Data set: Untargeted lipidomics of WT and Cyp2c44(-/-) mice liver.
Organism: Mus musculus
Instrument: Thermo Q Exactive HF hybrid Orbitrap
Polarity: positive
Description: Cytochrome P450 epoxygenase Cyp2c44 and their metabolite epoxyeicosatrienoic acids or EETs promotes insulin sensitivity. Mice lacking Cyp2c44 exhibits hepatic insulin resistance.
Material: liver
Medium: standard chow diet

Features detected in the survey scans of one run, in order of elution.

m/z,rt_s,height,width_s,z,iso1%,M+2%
569.2939,100,9.4e5,7,-,-,-
299.1852,100,7.3e6,7,1,14,27
251.1641,100,3.2e6,30,-,-,-
267.0992,100,2.7e6,4,-,-,-
397.2215,100,2.3e6,33,-,-,-
441.2090,100,2.3e6,18,-,-,-
414.2112,100,2.1e6,23,-,-,-
468.2802,100,1.7e6,19,-,-,-
437.2146,100,1.6e6,21,-,-,-
495.2565,100,1.4e6,21,-,-,-
228.1594,100,1.3e6,5,-,-,-
481.2407,100,1.3e6,23,-,-,-
471.1983,100,1.1e6,5,-,-,-
407.2060,100,1.0e6,24,-,-,-
527.2836,100,1.0e6,7,-,-,-
283.1538,101,7.6e6,20,1,16,-
267.1589,101,6.8e6,20,1,17,-
213.1483,101,6.3e6,10,-,-,-
410.2384,101,5.4e6,7,1,28,19
396.2225,101,4.1e6,14,-,-,-
522.2902,101,3.4e6,27,-,-,-
274.2011,101,3.3e6,7,-,-,-
339.1796,101,3.1e6,28,-,-,-
225.1484,101,2.7e6,27,-,-,-
287.1851,101,2.7e6,26,-,-,-
524.3062,101,2.2e6,24,-,-,-
441.2469,101,2.2e6,33,-,-,-
305.1594,101,2.1e6,4,-,-,-
458.2376,101,2.0e6,24,-,-,-
488.2488,101,1.9e6,32,-,-,-
322.2221,101,1.9e6,7,-,-,-
402.3359,101,1.9e6,3,-,-,-
528.3001,101,1.8e6,15,-,-,-
423.2376,101,1.7e6,34,-,-,-
491.2843,101,1.6e6,7,-,-,-
499.2510,101,1.6e6,22,-,-,-
397.1617,101,1.5e6,9,-,-,-
385.1621,101,1.4e6,5,-,-,-
485.2729,101,1.2e6,15,-,-,-
433.2253,101,1.1e6,27,-,-,-
539.2824,101,9.0e5,23,-,-,-
416.2273,102,6.4e6,31,1,23,-
394.2435,102,5.3e6,22,1,23,-
356.2061,102,4.5e6,19,-,-,-
490.2642,102,4.1e6,38,1,28,-
418.2790,102,3.9e6,28,1,26,-
369.1890,102,3.2e6,20,-,-,-
508.2751,102,3.0e6,36,-,-,-
443.2251,102,2.2e6,25,-,-,-
353.1951,102,2.2e6,34,-,-,-
513.2663,102,2.1e6,17,1,38,-
475.2716,102,1.8e6,25,-,-,-
373.1854,102,1.7e6,19,-,-,-
435.2582,102,1.3e6,7,-,-,-
345.2271,102,1.2e6,27,-,-,-
312.1801,102,1.1e6,7,-,-,-
384.2003,102,1.1e6,5,-,-,-
596.3281,102,1.0e6,18,-,-,-
454.2642,103,8.4e6,6,1,29,-
344.2064,103,8.3e6,27,1,19,-
269.1746,103,7.0e6,15,1,17,-
289.1645,103,6.3e6,6,-,-,-
301.1644,103,5.7e6,18,-,-,-
297.1695,103,5.4e6,20,1,18,-
420.2226,103,4.6e6,29,1,25,-
504.2795,103,4.3e6,32,-,-,-
438.2693,103,4.1e6,18,-,-,-
286.2012,103,4.1e6,16,-,-,-
476.2656,103,4.0e6,6,1,41,-
427.2304,103,2.5e6,20,-,-,-
345.1907,103,2.4e6,27,-,-,-
438.2329,103,2.3e6,11,-,-,-
508.3108,103,2.3e6,33,-,-,-
260.1855,103,2.2e6,18,-,-,-
526.2851,103,1.8e6,13,-,-,-
288.1968,103,1.7e6,4,-,-,-
483.2563,103,1.7e6,32,-,-,-
419.2635,103,1.4e6,20,-,-,-
465.2502,103,1.4e6,26,-,-,-
501.2673,103,1.4e6,20,-,-,-
308.2066,103,1.2e6,8,-,-,-
473.2738,103,1.1e6,26,-,-,-
445.2414,103,1.1e6,19,-,-,-
479.2652,103,1.1e6,37,-,-,-
562.2861,103,1.0e6,33,-,-,-
544.2749,103,9.5e5,12,-,-,-
230.1750,104,5.1e6,5,-,-,-
374.2534,104,5.0e6,10,1,22,-
292.2116,104,3.0e6,6,-,-,-
502.2643,104,2.1e6,31,-,-,-
357.2268,104,2.0e6,12,-,-,-
279.1587,104,1.8e6,25,-,-,-
512.3057,104,1.7e6,18,-,-,-
300.2532,104,1.5e6,16,-,-,-
243.1590,104,1.5e6,22,-,-,-
285.1695,105,6.8e6,20,1,18,-
417.2479,105,2.7e6,14,-,-,-
293.1743,105,2.0e6,40,-,-,-
479.2846,105,1.4e6,5,-,-,-
497.2720,105,1.3e6,26,-,-,-
364.1962,105,8.2e6,10,-,-,-
430.2429,105,5.9e6,31,1,23,-
488.2846,105,4.4e6,27,1,27,-
246.2427,105,4.4e6,4,-,-,-
328.2115,105,4.3e6,21,1,19,-
355.2113,105,2.8e6,32,-,-,-
486.2690,105,2.2e6,28,-,-,-
580.3329,105,1.7e6,32,-,-,-
532.2750,105,1.5e6,29,-,-,-
207.1014,105,1.3e6,3,-,-,-
505.2824,105,1.2e6,31,-,-,-
584.3274,105,1.0e6,8,-,-,-
431.2634,105,9.4e5,9,-,-,-
404.2639,106,6.9e6,22,1,25,-
311.1852,106,5.0e6,48,-,-,-
329.1957,106,4.1e6,29,-,-,-
314.1959,106,4.1e6,19,-,-,-
446.2741,106,4.0e6,40,-,-,-
460.2535,106,3.7e6,32,1,27,-
414.2479,106,3.5e6,31,1,25,-
478.2639,106,3.4e6,43,-,-,-
444.2583,106,3.4e6,35,1,26,-
239.1641,106,3.3e6,26,-,-,-
399.2373,106,2.8e6,32,-,-,-
472.2531,106,2.3e6,32,-,-,-
370.2210,106,2.3e6,26,-,-,-
562.3218,106,2.2e6,34,-,-,-
516.2796,106,1.6e6,33,-,-,-
405.2479,106,1.4e6,6,-,-,-
398.2155,106,1.3e6,29,-,-,-
574.3215,106,1.2e6,32,-,-,-
492.2453,106,9.7e5,7,-,-,-
506.2951,107,6.3e6,25,1,29,-
462.2690,107,4.6e6,36,1,28,-
227.1641,107,2.0e6,13,-,-,-
560.3064,107,1.8e6,32,-,-,-
475.2896,107,1.5e6,21,-,-,-
244.1907,107,1.4e6,13,-,-,-
301.2007,107,1.2e6,21,-,-,-
523.2914,107,1.1e6,29,-,-,-
590.3168,107,1.1e6,34,-,-,-
259.1540,107,9.5e5,5,-,-,-
315.2166,107,9.5e5,18,-,-,-
281.1746,108,4.4e6,14,1,17,-
363.2012,108,3.7e6,9,-,-,-
401.1569,108,3.3e6,7,-,-,-
546.2900,108,2.0e6,32,-,-,-
568.3330,108,1.9e6,31,-,-,-
235.1692,108,1.7e6,24,-,-,-
456.2577,108,1.6e6,29,-,-,-
576.3017,108,1.5e6,32,-,-,-
463.2898,108,1.0e6,3,-,-,-
272.1574,108,9.4e5,5,-,-,-
616.3343,108,9.0e5,17,-,-,-
434.2743,108,8.2e6,12,1,24,-
474.2690,108,4.9e6,31,-,-,-
344.2430,108,4.8e6,22,-,-,-
359.2063,108,4.8e6,14,-,-,-
366.2482,108,2.5e6,6,-,-,-
298.2012,108,1.4e6,5,-,-,-
500.2845,108,1.3e6,33,-,-,-
558.2916,108,9.6e5,17,-,-,-
263.1635,108,9.5e5,25,-,-,-
341.1957,109,6.7e6,23,1,15,-
304.2116,109,6.0e6,18,1,17,-
372.2375,109,4.6e6,21,-,-,-
332.2233,109,2.7e6,6,-,-,-
309.1692,109,2.5e6,33,-,-,-
518.2948,109,2.5e6,40,-,-,-
365.1951,109,2.1e6,25,-,-,-
530.2951,109,2.1e6,40,-,-,-
520.3103,109,2.0e6,36,-,-,-
225.1848,109,1.9e6,6,-,-,-
458.2741,110,3.8e6,38,1,31,-
367.2111,110,3.3e6,28,-,-,-
362.2532,110,3.3e6,10,-,-,-
318.2270,110,2.3e6,23,-,-,-
578.3170,110,2.0e6,33,-,-,-
326.1955,110,1.3e6,16,-,-,-
314.2324,111,4.1e6,8,-,-,-
297.2060,111,3.9e6,9,-,-,-
300.2168,111,3.5e6,8,-,-,-
421.2427,111,3.0e6,7,-,-,-
257.1745,111,2.4e6,8,-,-,-
363.2374,111,1.4e6,4,-,-,-
634.3441,111,1.0e6,30,-,-,-
331.2115,111,9.0e5,6,-,-,-
448.2535,112,9.5e6,32,1,24,-
283.1903,112,5.1e6,7,1,17,-
428.2630,112,2.1e6,28,-,-,-
528.2799,112,1.9e6,6,-,-,-
265.1797,112,1.5e6,21,-,-,-
447.2773,112,1.1e6,28,-,-,-
258.2063,113,3.8e6,8,-,-,-
385.2215,113,3.3e6,48,-,-,-
249.1481,113,1.9e6,27,-,-,-
460.2709,113,1.2e6,5,-,-,-
494.2955,114,4.8e6,26,1,31,-
241.1797,114,4.0e6,9,-,-,-
403.2323,114,2.4e6,24,-,-,-
209.1534,114,2.1e6,28,-,-,-
325.2009,114,5.7e6,38,1,17,-
342.2272,114,3.7e6,24,1,19,-
339.2165,114,3.0e6,19,-,-,-
276.2168,114,1.7e6,6,-,-,-
356.2424,114,1.4e6,27,-,-,-
470.2741,114,1.3e6,30,-,-,-
441.1885,114,9.9e5,7,-,-,-
421.2788,114,9.8e5,5,-,-,-
476.2848,115,6.8e6,42,1,26,-
564.3014,115,3.2e6,23,1,28,-
461.2740,115,2.8e6,11,-,-,-
223.1692,115,2.3e6,13,-,-,-
304.2481,115,2.2e6,3,-,-,-
479.2844,115,2.1e6,6,-,-,-
401.2529,115,1.6e6,30,-,-,-
622.3439,115,1.6e6,29,-,-,-
412.2684,115,1.5e6,8,-,-,-
429.2475,115,1.4e6,28,-,-,-
501.2678,115,1.2e6,8,-,-,-
255.1590,116,9.2e6,7,1,16,-
272.1856,116,6.1e6,5,-,-,-
279.0933,116,4.5e6,3,-,-,-
577.2806,116,1.5e6,3,-,-,-
290.2324,116,1.4e6,5,-,-,-
405.2480,117,1.6e6,8,-,-,-
526.2846,118,4.5e6,6,1,31,-
311.1489,118,1.3e6,11,-,-,-
519.3158,118,1.1e6,16,-,-,-
358.2585,119,6.7e6,5,1,23,-
341.2322,119,6.0e6,5,-,-,-
378.2485,119,4.1e6,34,1,24,-
348.2186,119,3.0e6,7,-,-,-
270.2064,119,1.5e6,7,-,-,-
620.3286,119,1.2e6,29,-,-,-
410.2381,119,1.1e6,4,-,-,-
400.2323,120,6.2e6,26,1,21,-
472.2898,120,3.2e6,26,1,27,-
506.2599,120,2.6e6,38,1,28,-
552.3015,120,1.4e6,31,-,-,-
398.2528,120,1.3e6,43,-,-,-
416.2637,121,7.3e6,27,1,23,-
330.2274,121,6.3e6,28,1,21,-
492.2797,121,6.2e6,40,1,27,-
490.3001,121,5.5e6,26,1,27,-
386.2532,121,5.3e6,40,1,21,-
550.3216,121,3.8e6,27,1,27,-
369.2270,121,3.7e6,24,-,-,-
532.3109,121,3.2e6,54,1,27,-
309.2059,121,2.8e6,21,-,-,-
348.2376,121,2.7e6,28,1,34,-
430.2791,121,2.5e6,33,1,29,-
502.2998,121,2.2e6,31,1,37,-
442.2422,121,2.0e6,34,-,-,-
425.2527,121,1.8e6,49,-,-,-
536.3059,121,1.8e6,39,1,41,-
514.2999,121,1.7e6,31,-,-,-
544.3107,121,1.7e6,30,-,-,-
291.1951,121,1.4e6,9,-,-,-
618.3491,121,1.4e6,24,-,-,-
502.3357,121,1.3e6,10,-,-,-
528.3160,121,1.2e6,22,-,-,-
662.3753,121,1.2e6,23,-,-,-
558.3267,121,1.1e6,26,-,-,-
572.3427,121,1.1e6,33,-,-,-
345.2463,121,1.0e6,21,-,-,-
460.2900,121,5.3e6,43,1,22,-
343.2116,121,4.2e6,5,-,-,-
510.2903,121,4.0e6,6,1,34,-
416.3000,121,3.4e6,4,-,-,-
548.3058,121,3.4e6,29,1,28,-
474.3054,121,3.3e6,22,1,26,-
534.3265,121,3.2e6,37,1,28,-
335.2216,121,3.2e6,5,-,-,-
327.2165,121,3.2e6,25,-,-,-
478.3005,121,3.1e6,28,1,34,-
388.2689,121,3.0e6,26,1,25,-
402.2847,121,3.0e6,21,1,29,-
332.2429,121,3.0e6,20,-,-,-
351.2163,121,2.9e6,30,-,-,-
316.2482,121,2.9e6,5,-,-,-
319.2267,121,2.9e6,4,-,-,-
346.2585,121,2.7e6,8,-,-,-
546.3262,121,2.7e6,25,-,-,-
299.2217,121,2.7e6,6,-,-,-
584.3314,121,2.6e6,7,-,-,-
516.3158,121,2.6e6,36,-,-,-
566.3175,121,2.6e6,32,1,34,-
387.2375,121,2.6e6,10,-,-,-
458.3105,121,2.5e6,11,-,-,-
548.3420,121,2.5e6,14,-,-,-
353.2321,121,2.5e6,21,-,-,-
386.2897,121,2.5e6,36,-,-,-
444.2948,121,2.4e6,54,1,36,-
460.3264,121,2.3e6,9,-,-,-
518.3312,121,2.3e6,12,-,-,-
462.3057,121,2.2e6,23,-,-,-
370.2582,121,2.2e6,9,-,-,-
564.3375,121,2.1e6,27,-,-,-
606.3482,121,2.1e6,28,-,-,-
267.1954,121,2.1e6,14,-,-,-
530.3311,121,2.1e6,15,-,-,-
443.2630,121,2.1e6,26,-,-,-
442.2789,121,2.1e6,47,-,-,-
385.2582,121,2.0e6,9,-,-,-
302.2325,121,1.9e6,16,-,-,-
445.2791,121,1.9e6,10,-,-,-
504.3149,121,1.8e6,31,-,-,-
552.3372,121,1.8e6,24,-,-,-
590.3536,121,1.8e6,38,-,-,-
432.2946,121,1.8e6,16,-,-,-
430.3157,121,1.7e6,11,-,-,-
367.2478,121,1.7e6,16,-,-,-
532.3463,121,1.7e6,13,-,-,-
207.1378,121,1.7e6,42,-,-,-
281.2111,121,1.7e6,8,-,-,-
608.3639,121,1.7e6,20,-,-,-
492.3152,121,1.7e6,28,-,-,-
448.2900,121,1.7e6,35,-,-,-
592.3691,121,1.7e6,14,-,-,-
446.3104,121,1.7e6,10,-,-,-
371.2427,121,1.6e6,17,-,-,-
329.2323,121,1.6e6,12,-,-,-
624.3596,121,1.6e6,26,-,-,-
576.3375,121,1.6e6,25,-,-,-
588.3376,121,1.6e6,28,-,-,-
427.2684,121,1.6e6,17,-,-,-
414.2840,121,1.5e6,32,-,-,-
439.2700,121,1.5e6,27,-,-,-
536.3409,121,1.5e6,19,-,-,-
574.3588,121,1.5e6,9,-,-,-
456.2948,121,1.5e6,42,-,-,-
486.3049,121,1.5e6,27,-,-,-
442.3154,121,1.5e6,6,-,-,-
604.3326,121,1.4e6,46,-,-,-
463.2897,121,1.4e6,5,-,-,-
592.3325,121,1.4e6,35,-,-,-
476.3208,121,1.4e6,21,-,-,-
406.2796,121,1.4e6,18,-,-,-
620.3645,121,1.4e6,25,-,-,-
457.2790,121,1.4e6,27,-,-,-
355.2479,121,1.4e6,7,-,-,-
488.3199,121,1.4e6,19,-,-,-
560.3426,121,1.3e6,20,-,-,-
279.1953,121,1.3e6,28,-,-,-
604.3686,121,1.3e6,19,-,-,-
409.2581,121,1.3e6,23,-,-,-
500.3207,121,1.3e6,54,-,-,-
441.2840,121,1.3e6,10,-,-,-
514.3362,121,1.3e6,5,-,-,-
516.3513,121,1.3e6,7,-,-,-
459.2949,121,1.3e6,16,-,-,-
337.2372,121,1.2e6,8,-,-,-
602.3533,121,1.2e6,18,-,-,-
376.2690,121,1.2e6,16,-,-,-
588.3718,121,1.2e6,9,-,-,-
664.3911,121,1.2e6,16,-,-,-
369.2631,121,1.2e6,5,-,-,-
399.2738,121,1.2e6,4,-,-,-
428.2999,121,1.2e6,72,-,-,-
397.2583,121,1.2e6,15,-,-,-
472.3262,121,1.2e6,6,-,-,-
390.2850,121,1.1e6,5,-,-,-
680.3857,121,1.1e6,19,-,-,-
636.3591,121,1.1e6,29,-,-,-
483.2942,121,1.1e6,12,-,-,-
388.3060,121,1.1e6,5,-,-,-
277.1794,121,1.1e6,31,-,-,-
485.2734,121,1.1e6,6,-,-,-
413.2527,121,1.1e6,25,-,-,-
501.3050,121,1.1e6,13,-,-,-
544.3467,121,1.0e6,9,-,-,-
392.2641,121,1.0e6,27,-,-,-
481.2787,121,1.0e6,25,-,-,-
420.2937,121,9.9e5,11,-,-,-
646.3804,121,9.9e5,17,-,-,-
648.3961,121,9.8e5,10,-,-,-
387.2740,121,9.7e5,3,-,-,-
650.3752,121,9.5e5,12,-,-,-
403.2687,121,9.4e5,14,-,-,-
411.2734,121,9.3e5,8,-,-,-
419.2814,121,9.3e5,12,-,-,-
313.2009,122,4.1e6,28,1,17,-
295.1904,122,4.1e6,39,-,-,-
422.2749,122,3.8e6,5,1,32,-
285.2901,122,3.4e6,3,-,-,-
384.2370,122,3.4e6,21,-,-,-
285.2060,122,3.2e6,5,-,-,-
311.2216,122,2.7e6,30,-,-,-
374.2898,122,2.4e6,12,-,-,-
384.2738,122,1.7e6,12,-,-,-
404.3002,122,1.7e6,5,-,-,-
327.2531,122,1.5e6,4,-,-,-
239.2005,122,1.4e6,4,-,-,-
293.2110,122,1.1e6,66,-,-,-
429.2844,122,1.1e6,4,-,-,-
419.2273,123,2.4e6,6,-,-,-
477.2688,123,2.0e6,9,-,-,-
272.2220,124,8.6e6,7,-,-,-
237.1849,124,4.9e6,8,1,16,-
